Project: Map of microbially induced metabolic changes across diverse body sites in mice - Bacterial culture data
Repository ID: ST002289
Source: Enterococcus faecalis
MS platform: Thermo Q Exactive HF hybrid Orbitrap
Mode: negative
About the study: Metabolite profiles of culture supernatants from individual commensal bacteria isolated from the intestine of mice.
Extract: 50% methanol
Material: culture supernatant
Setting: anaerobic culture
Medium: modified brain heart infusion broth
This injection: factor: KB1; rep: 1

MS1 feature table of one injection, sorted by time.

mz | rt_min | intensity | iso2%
139.006 | 4.70 | 5.1e4 | -
121.029 | 4.70 | 4.9e4 | -
318.998 | 4.70 | 4.7e4 | -
351.999 | 4.70 | 3.4e4 | -
128.417 | 4.70 | 3.2e4 | -
194.962 | 4.70 | 3.2e4 | -
564.164 | 4.70 | 2.8e4 | -
266.077 | 4.70 | 2.7e4 | -
438.042 | 4.70 | 2.4e4 | -
240.967 | 4.70 | 2.2e4 | -
322.039 | 4.70 | 1.9e4 | -
302.098 | 4.70 | 1.9e4 | -
123.970 | 4.70 | 1.4e4 | -
439.041 | 4.70 | 1.3e4 | -
127.487 | 4.70 | 1.2e4 | -
430.082 | 4.71 | 9.6e4 | -
100.040 | 4.71 | 8.7e4 | -
164.011 | 4.71 | 7.8e4 | -
346.972 | 4.71 | 4.3e4 | -
228.986 | 4.71 | 4.2e4 | -
307.059 | 4.71 | 3.7e4 | -
189.039 | 4.71 | 3.5e4 | -
96.960 | 4.71 | 3.3e4 | -
127.654 | 4.71 | 3.2e4 | -
276.034 | 4.71 | 3.1e4 | -
332.960 | 4.71 | 3.0e4 | -
439.030 | 4.71 | 3.0e4 | -
355.094 | 4.71 | 2.9e4 | -
419.155 | 4.71 | 2.9e4 | -
171.077 | 4.71 | 2.5e4 | -
462.020 | 4.71 | 2.4e4 | -
216.050 | 4.71 | 2.3e4 | -
320.996 | 4.71 | 2.2e4 | -
317.868 | 4.71 | 2.2e4 | -
446.056 | 4.71 | 2.1e4 | -
414.139 | 4.71 | 2.0e4 | -
98.949 | 4.71 | 1.9e4 | -
266.967 | 4.71 | 1.7e4 | -
356.144 | 4.71 | 1.6e4 | -
157.930 | 4.71 | 1.5e4 | -
326.186 | 4.71 | 1.5e4 | -
93.009 | 4.71 | 1.3e4 | -
153.868 | 4.71 | 1.3e4 | -
293.141 | 4.72 | 9.6e4 | -
191.030 | 4.72 | 7.5e4 | -
283.978 | 4.72 | 6.8e4 | -
213.123 | 4.72 | 6.2e4 | -
373.991 | 4.72 | 5.4e4 | -
128.423 | 4.72 | 4.9e4 | -
229.936 | 4.72 | 4.7e4 | -
201.039 | 4.72 | 4.6e4 | -
260.113 | 4.72 | 4.4e4 | -
124.991 | 4.72 | 4.0e4 | -
246.933 | 4.72 | 3.4e4 | -
329.041 | 4.72 | 3.2e4 | -
166.008 | 4.72 | 3.0e4 | -
269.962 | 4.72 | 2.9e4 | -
226.052 | 4.72 | 2.5e4 | -
218.066 | 4.72 | 2.4e4 | -
444.033 | 4.72 | 2.4e4 | -
144.029 | 4.72 | 2.3e4 | -
82.029 | 4.72 | 2.3e4 | -
348.969 | 4.72 | 2.0e4 | -
317.116 | 4.72 | 1.6e4 | -
358.124 | 4.72 | 1.5e4 | -
272.956 | 4.72 | 1.4e4 | -
248.930 | 4.72 | 1.1e4 | -
318.736 | 4.73 | 9.2e4 | -
312.996 | 4.73 | 5.2e4 | -
210.957 | 4.73 | 4.7e4 | -
375.129 | 4.73 | 4.3e4 | -
61.979 | 4.73 | 3.8e4 | -
258.074 | 4.73 | 3.2e4 | -
89.009 | 4.73 | 3.2e4 | -
233.929 | 4.73 | 3.1e4 | -
591.062 | 4.73 | 2.9e4 | -
174.040 | 4.73 | 2.8e4 | -
265.146 | 4.73 | 2.5e4 | -
118.926 | 4.73 | 2.4e4 | -
169.958 | 4.73 | 2.4e4 | -
227.066 | 4.73 | 2.2e4 | -
442.171 | 4.73 | 2.1e4 | -
124.954 | 4.73 | 2.0e4 | -
82.954 | 4.73 | 1.8e4 | -
199.108 | 4.73 | 1.6e4 | -
121.971 | 4.73 | 1.5e4 | -
127.456 | 4.73 | 1.5e4 | -
137.966 | 4.73 | 1.3e4 | -
129.936 | 4.73 | 1.3e4 | -
226.769 | 4.73 | 1.1e4 | -
128.434 | 4.73 | 1.1e4 | -
342.165 | 4.73 | 1.1e4 | -
125.634 | 4.73 | 1.0e4 | -
128.044 | 4.74 | 1.1e5 | -
128.025 | 4.74 | 9.2e4 | -
406.124 | 4.74 | 9.0e4 | -
265.110 | 4.74 | 6.2e4 | -
61.997 | 4.74 | 3.4e4 | -
364.036 | 4.74 | 2.8e4 | -
128.417 | 4.74 | 2.5e4 | -
128.386 | 4.74 | 2.2e4 | -
241.082 | 4.74 | 1.9e4 | -
269.965 | 4.74 | 1.9e4 | -
213.033 | 4.74 | 1.8e4 | -
214.071 | 4.74 | 1.6e4 | -
130.035 | 4.74 | 1.4e4 | -
173.025 | 4.74 | 1.1e4 | -
71.014 | 4.75 | 5.3e4 | -
249.054 | 4.75 | 3.3e4 | -
169.025 | 4.75 | 2.8e4 | -
314.991 | 4.75 | 2.5e4 | -
214.054 | 4.75 | 2.0e4 | -
63.992 | 4.75 | 2.0e4 | -
59.996 | 4.75 | 1.6e4 | -
182.009 | 4.75 | 1.5e4 | -
124.987 | 4.75 | 1.5e4 | -
125.895 | 4.75 | 1.5e4 | -
135.894 | 4.75 | 1.2e4 | -
128.047 | 4.76 | 7.6e4 | -
89.008 | 4.76 | 4.3e4 | -
127.685 | 4.76 | 1.8e4 | -
358.004 | 4.76 | 1.6e4 | -
130.229 | 4.76 | 1.4e4 | -
385.160 | 4.76 | 1.3e4 | -
340.077 | 4.76 | 1.3e4 | -
281.065 | 4.76 | 1.3e4 | -
185.993 | 4.77 | 9.3e4 | -
263.088 | 4.77 | 9.3e4 | -
128.023 | 4.77 | 5.4e4 | -
128.065 | 4.77 | 3.7e4 | -
197.025 | 4.77 | 3.5e4 | -
261.958 | 4.77 | 2.1e4 | -
278.085 | 4.77 | 2.0e4 | -
245.113 | 4.77 | 1.8e4 | -
191.972 | 4.77 | 1.2e4 | -
233.971 | 4.77 | 1.0e4 | -
135.044 | 4.78 | 3.3e4 | -
425.239 | 4.79 | 8.0e4 | -
165.990 | 4.79 | 2.4e4 | -
146.923 | 4.79 | 2.4e4 | -
225.965 | 4.79 | 1.9e4 | -
312.975 | 4.79 | 1.7e4 | -
552.196 | 4.79 | 1.4e4 | -
253.907 | 4.79 | 1.3e4 | -
244.949 | 4.79 | 1.2e4 | -
345.112 | 4.79 | 1.1e4 | -
190.071 | 4.80 | 9.1e4 | -
227.103 | 4.80 | 4.5e4 | -
187.990 | 4.80 | 3.2e4 | -
137.022 | 4.80 | 2.4e4 | -
197.042 | 4.80 | 2.2e4 | -
292.048 | 4.80 | 1.4e4 | -
288.088 | 4.80 | 1.1e4 | -
291.875 | 4.80 | 1.0e4 | -
373.123 | 4.81 | 2.3e4 | -
216.929 | 4.81 | 1.8e4 | -
314.098 | 4.81 | 1.5e4 | -
212.001 | 4.81 | 1.2e4 | -
378.983 | 4.81 | 1.2e4 | -
386.056 | 4.81 | 1.1e4 | -
110.975 | 4.82 | 8.0e4 | -
211.996 | 4.82 | 3.9e4 | -
161.913 | 4.82 | 1.8e4 | -
280.925 | 4.82 | 1.7e4 | -
467.212 | 4.82 | 1.6e4 | -
426.242 | 4.82 | 1.5e4 | -
401.027 | 4.82 | 1.4e4 | -
251.006 | 4.82 | 1.3e4 | -
68.995 | 4.82 | 1.2e4 | -
289.878 | 4.82 | 1.1e4 | -
151.025 | 4.82 | 1.0e4 | -
246.949 | 4.82 | 1.0e4 | -
235.032 | 4.83 | 7.1e4 | -
185.056 | 4.83 | 6.2e4 | -
180.878 | 4.83 | 2.8e4 | -
295.946 | 4.83 | 2.4e4 | -
217.930 | 4.83 | 1.5e4 | -
338.171 | 4.84 | 4.3e4 | -
61.979 | 4.84 | 2.6e4 | -
144.991 | 4.84 | 2.1e4 | -
347.093 | 4.85 | 9.8e4 | -
256.118 | 4.85 | 6.2e4 | -
290.954 | 4.85 | 2.6e4 | -
248.921 | 4.85 | 2.2e4 | -
317.990 | 4.85 | 1.5e4 | -
308.076 | 4.85 | 1.4e4 | -
185.970 | 4.85 | 1.2e4 | -
183.969 | 4.85 | 1.0e4 | -
307.944 | 4.85 | 1.0e4 | -
110.933 | 4.85 | 1.0e4 | -
224.826 | 4.86 | 5.4e4 | -
222.829 | 4.86 | 4.7e4 | -
130.014 | 4.86 | 4.4e4 | -
89.009 | 4.86 | 4.1e4 | -
128.062 | 4.86 | 4.1e4 | -
271.985 | 4.86 | 2.9e4 | -
249.807 | 4.86 | 2.5e4 | -
207.918 | 4.86 | 2.2e4 | -
231.955 | 4.86 | 1.6e4 | -
119.946 | 4.86 | 1.6e4 | -
226.823 | 4.86 | 1.5e4 | -
309.042 | 4.86 | 1.5e4 | -
101.980 | 4.87 | 3.0e4 | -
174.001 | 4.87 | 2.4e4 | -
184.072 | 4.87 | 2.2e4 | -
387.139 | 4.87 | 1.9e4 | -
228.098 | 4.87 | 1.3e4 | -
243.134 | 4.87 | 1.2e4 | -
278.069 | 4.87 | 1.2e4 | -
129.975 | 4.88 | 2.1e4 | -
185.949 | 4.89 | 2.3e4 | -
261.054 | 4.89 | 1.7e4 | -
200.804 | 4.89 | 1.1e4 | -
344.108 | 4.90 | 5.5e4 | -
244.849 | 4.90 | 5.0e4 | -
187.071 | 4.90 | 2.2e4 | -
256.022 | 4.90 | 1.6e4 | -
196.810 | 4.90 | 1.5e4 | -
332.112 | 4.90 | 1.5e4 | -
287.745 | 4.90 | 1.3e4 | -
289.878 | 4.90 | 1.1e4 | -
278.061 | 4.90 | 1.1e4 | -
222.810 | 4.91 | 3.0e4 | -
160.007 | 4.91 | 2.4e4 | -
366.090 | 4.91 | 2.1e4 | -
241.051 | 4.91 | 1.5e4 | -
328.150 | 4.91 | 1.4e4 | -
249.807 | 4.92 | 3.3e4 | -
197.056 | 4.92 | 2.3e4 | -
246.846 | 4.94 | 5.2e4 | -
283.053 | 4.94 | 2.7e4 | -
125.046 | 4.94 | 2.4e4 | -
300.082 | 4.94 | 2.0e4 | -
248.843 | 4.94 | 1.7e4 | -
264.009 | 4.94 | 1.5e4 | -
285.144 | 4.94 | 1.4e4 | -
218.816 | 4.95 | 1.1e5 | -
220.813 | 4.95 | 9.8e4 | -
305.068 | 4.95 | 6.7e4 | -
229.959 | 4.95 | 4.1e4 | -
369.114 | 4.95 | 4.1e4 | -
374.129 | 4.95 | 3.5e4 | -
311.882 | 4.95 | 2.1e4 | -
127.051 | 4.95 | 1.7e4 | -
273.985 | 4.95 | 1.7e4 | -
322.064 | 4.95 | 1.5e4 | -
289.742 | 4.95 | 1.3e4 | -
372.139 | 4.95 | 1.3e4 | -
289.879 | 4.95 | 1.1e4 | -
201.801 | 4.96 | 7.8e4 | -
193.815 | 4.96 | 3.7e4 | -
271.129 | 4.96 | 2.9e4 | -
345.129 | 4.96 | 2.8e4 | -
267.855 | 4.96 | 1.6e4 | -
159.869 | 4.96 | 1.6e4 | -
317.134 | 4.96 | 1.2e4 | -
117.030 | 4.96 | 1.2e4 | -
263.935 | 4.96 | 1.2e4 | -
142.050 | 4.97 | 4.7e4 | -
74.024 | 4.97 | 1.9e4 | -
340.150 | 4.97 | 1.2e4 | -
172.946 | 4.97 | 1.1e4 | -
331.113 | 4.97 | 1.1e4 | -
157.967 | 4.98 | 1.2e4 | -
213.888 | 4.99 | 2.2e4 | -
215.885 | 4.99 | 1.3e4 | -
235.038 | 4.99 | 1.3e4 | -
181.071 | 4.99 | 1.2e4 | -
319.095 | 5.01 | 3.3e4 | -
456.179 | 5.01 | 3.1e4 | -
226.082 | 5.01 | 1.2e4 | -
241.082 | 5.02 | 8.4e4 | -
373.123 | 5.02 | 6.9e4 | -
132.030 | 5.02 | 3.7e4 | -
275.087 | 5.02 | 1.5e4 | -
223.071 | 5.03 | 6.8e4 | -
180.066 | 5.03 | 4.6e4 | -
246.061 | 5.03 | 4.0e4 | -
159.869 | 5.03 | 2.4e4 | -
386.155 | 5.03 | 1.2e4 | -
168.066 | 5.03 | 1.1e4 | -
113.926 | 5.03 | 1.1e4 | -
185.949 | 5.04 | 3.1e4 | -
375.129 | 5.04 | 1.7e4 | -
242.102 | 5.04 | 1.4e4 | -
336.119 | 5.05 | 7.7e4 | -
419.155 | 5.05 | 1.8e4 | -
380.144 | 5.05 | 1.7e4 | -
175.957 | 5.05 | 1.3e4 | -
353.109 | 5.05 | 1.1e4 | -
326.090 | 5.07 | 2.3e4 | -
185.949 | 5.08 | 2.7e4 | -
118.924 | 5.08 | 1.8e4 | -
381.084 | 5.08 | 1.6e4 | -
220.027 | 5.08 | 1.5e4 | -
230.066 | 5.08 | 1.4e4 | -
230.012 | 5.08 | 1.3e4 | -
232.974 | 5.08 | 1.2e4 | -
170.056 | 5.09 | 1.1e5 | -
187.024 | 5.09 | 6.5e4 | -
89.040 | 5.09 | 3.4e4 | -
128.062 | 5.09 | 2.6e4 | -
267.072 | 5.09 | 1.4e4 | -
201.039 | 5.09 | 1.2e4 | -
89.009 | 5.10 | 4.1e4 | -
159.869 | 5.10 | 3.7e4 | -
184.072 | 5.12 | 8.5e4 | -
228.098 | 5.12 | 8.0e4 | -
455.213 | 5.12 | 2.6e4 | -
126.067 | 5.12 | 1.1e4 | -
89.008 | 5.13 | 3.8e4 | -
174.040 | 5.13 | 3.4e4 | -
128.008 | 5.13 | 2.0e4 | -
278.827 | 5.13 | 1.4e4 | -
112.040 | 5.14 | 2.7e4 | -
324.155 | 5.14 | 1.4e4 | -
108.935 | 5.15 | 1.7e4 | -
258.004 | 5.15 | 1.1e4 | -
255.821 | 5.17 | 7.7e4 | -
257.818 | 5.17 | 7.3e4 | -
159.869 | 5.17 | 5.8e4 | -
218.066 | 5.17 | 4.0e4 | -
275.102 | 5.17 | 3.5e4 | -
185.949 | 5.17 | 2.7e4 | -
259.815 | 5.17 | 2.2e4 | -
324.932 | 5.17 | 1.3e4 | -
530.236 | 5.17 | 1.1e4 | -
200.055 | 5.18 | 3.6e4 | -
169.833 | 5.18 | 3.6e4 | -
562.247 | 5.18 | 2.4e4 | -
290.102 | 5.18 | 1.7e4 | -
169.834 | 5.18 | 1.6e4 | -
176.056 | 5.18 | 1.3e4 | -
171.830 | 5.18 | 1.0e4 | -
136.894 | 5.19 | 1.5e4 | -
243.134 | 5.19 | 1.3e4 | -
322.935 | 5.19 | 1.3e4 | -
259.074 | 5.20 | 2.3e4 | -
257.113 | 5.20 | 1.6e4 | -
171.831 | 5.20 | 1.6e4 | -
167.836 | 5.22 | 4.0e4 | -
284.124 | 5.22 | 3.0e4 | -
157.061 | 5.23 | 4.8e4 | -
362.874 | 5.23 | 2.3e4 | -
455.213 | 5.23 | 1.7e4 | -
201.070 | 5.23 | 1.1e4 | -
182.056 | 5.23 | 1.0e4 | -
185.027 | 5.24 | 1.4e4 | -
180.920 | 5.24 | 1.1e4 | -
136.861 | 5.25 | 1.8e4 | -
575.200 | 5.25 | 1.3e4 | -
85.029 | 5.28 | 2.3e4 | -
129.019 | 5.29 | 7.7e4 | -
231.097 | 5.29 | 7.3e4 | -
222.043 | 5.29 | 7.1e4 | -
310.064 | 5.29 | 2.1e4 | -
111.008 | 5.29 | 1.3e4 | -
146.982 | 5.31 | 3.8e4 | -
189.857 | 5.31 | 1.4e4 | -
278.069 | 5.31 | 1.3e4 | -
308.097 | 5.31 | 1.1e4 | -
187.860 | 5.32 | 2.1e4 | -
183.029 | 5.32 | 1.0e4 | -
194.923 | 5.33 | 8.0e4 | -
225.061 | 5.33 | 7.3e4 | -
190.949 | 5.33 | 6.3e4 | -
136.862 | 5.33 | 5.4e4 | -
164.835 | 5.33 | 4.3e4 | -
215.032 | 5.33 | 3.0e4 | -
269.086 | 5.33 | 3.0e4 | -
226.035 | 5.33 | 2.4e4 | -
356.145 | 5.33 | 1.9e4 | -
263.102 | 5.33 | 1.4e4 | -
143.034 | 5.33 | 1.2e4 | -
226.801 | 5.34 | 8.1e4 | -
89.026 | 5.34 | 6.9e4 | -
89.028 | 5.34 | 4.7e4 | -
92.929 | 5.34 | 3.4e4 | -
254.066 | 5.34 | 3.3e4 | -
101.024 | 5.34 | 2.7e4 | -
89.018 | 5.34 | 1.6e4 | -
89.016 | 5.34 | 1.6e4 | -
71.014 | 5.34 | 1.5e4 | -
258.936 | 5.34 | 1.3e4 | -
113.024 | 5.36 | 1.9e4 | -
164.057 | 5.36 | 1.8e4 | -
356.254 | 5.37 | 4.3e4 | -
89.009 | 5.37 | 3.2e4 | -
146.959 | 5.37 | 1.6e4 | -
148.918 | 5.38 | 7.7e4 | -
374.129 | 5.38 | 4.9e4 | -
625.300 | 5.38 | 4.2e4 | -
192.944 | 5.38 | 2.3e4 | -
264.071 | 5.38 | 1.5e4 | -
277.154 | 5.38 | 1.2e4 | -
172.988 | 5.38 | 1.1e4 | -
90.933 | 5.39 | 8.9e4 | -
273.108 | 5.39 | 7.5e4 | -
102.933 | 5.39 | 2.7e4 | -
135.026 | 5.39 | 2.0e4 | -
